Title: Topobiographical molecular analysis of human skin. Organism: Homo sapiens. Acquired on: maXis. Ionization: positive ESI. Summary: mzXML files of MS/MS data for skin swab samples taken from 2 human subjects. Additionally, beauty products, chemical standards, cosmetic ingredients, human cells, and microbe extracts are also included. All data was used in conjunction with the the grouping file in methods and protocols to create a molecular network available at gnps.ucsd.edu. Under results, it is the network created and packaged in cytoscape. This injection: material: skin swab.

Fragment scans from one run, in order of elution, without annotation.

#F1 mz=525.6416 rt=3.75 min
91.052 16
154.030 17
155.015 37
191.031 17
200.074 53
201.076 17
236.034 14
245.046 50
253.995 15
254.049 16
256.008 20
272.008 13
289.024 15
299.053 18
336.073 28
337.077 14
364.068 19
426.102 100
427.102 24
443.041 24
448.116 14
522.841 14

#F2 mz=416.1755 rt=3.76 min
91.054 14
155.016 14
200.075 100
201.077 9
202.070 5
237.058 11
246.065 5
328.088 8

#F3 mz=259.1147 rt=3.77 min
91.053 15
92.060 9
108.059 5
139.122 5
155.016 87
155.047 5
156.021 8
157.012 10
200.074 100
201.079 16
209.032 5
215.156 6
218.029 6
219.049 8
223.048 5
228.053 19
237.059 47
238.053 9
246.064 44
247.057 12
256.031 6
257.257 6

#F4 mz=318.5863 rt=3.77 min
91.054 29
105.036 26
106.065 42
209.023 28
213.994 25
218.099 25
219.111 27
228.002 49
237.058 100
238.049 27
241.828 29
246.014 26
248.252 29
256.028 39
264.017 41
274.040 47
282.036 38
292.054 54
300.098 25
303.065 26
313.861 31
315.120 25

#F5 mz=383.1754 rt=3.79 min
109.029 7
109.979 4
137.025 5
165.018 15
177.087 5
185.114 18
193.014 100
193.096 4
194.016 10
195.120 4
210.149 7
211.019 10
239.149 4
261.080 7
268.141 4
279.088 19
301.019 4
323.081 10
365.161 33
366.156 7
381.189 6
381.247 9

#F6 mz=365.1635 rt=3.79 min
107.082 18
115.047 23
132.053 17
155.015 20
155.141 17
164.077 17
164.919 18
165.020 36
175.076 18
189.091 18
193.012 100
194.017 55
200.073 19
216.136 21
271.121 18
278.295 24
279.084 72
280.089 17
281.108 21
347.187 18
348.151 19
363.151 18

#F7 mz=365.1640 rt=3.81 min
119.008 29
137.019 25
137.092 33
140.078 23
167.075 23
189.154 25
193.014 100
201.078 25
211.023 24
239.130 28
243.090 26
279.089 83
280.087 23
282.049 28
283.155 24
301.112 23
304.073 24
317.255 26
328.165 25
328.940 23
348.206 26
363.213 71

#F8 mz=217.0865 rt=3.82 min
91.053 15
105.035 8
109.064 8
115.076 7
135.119 25
140.912 10
153.128 9
155.015 73
156.018 7
157.014 7
163.113 7
179.002 8
197.083 8
199.134 19
200.074 100
201.078 9
217.084 49

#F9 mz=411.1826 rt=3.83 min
217.083 100
218.087 11
223.078 11
232.084 5

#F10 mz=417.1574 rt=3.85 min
99.046 6
107.047 6
149.048 6
193.082 7
197.085 6
198.156 6
200.073 8
204.137 6
213.136 7
217.085 100
218.085 8
222.058 22
225.107 6
237.075 6
240.056 6
245.116 7
317.141 7
318.084 6
328.724 6
359.014 6
359.282 8
385.208 6

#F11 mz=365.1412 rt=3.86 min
143.111 46
147.045 40
155.015 40
163.103 46
170.041 58
171.103 46
189.127 46
203.183 44
249.113 42
254.130 40
255.121 46
261.020 40
265.089 40
271.157 40
303.047 42
313.207 40
345.082 44
348.176 52
363.134 48
363.180 100
363.211 68
363.254 40

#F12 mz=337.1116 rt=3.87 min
106.039 32
141.112 21
186.107 38
199.064 31
208.104 28
218.120 32
232.114 27
233.151 27
236.069 30
254.318 30
255.108 32
268.079 28
281.741 31
286.174 27
293.052 27
298.994 38
312.007 28
317.170 27
335.140 28
335.180 100
335.220 52
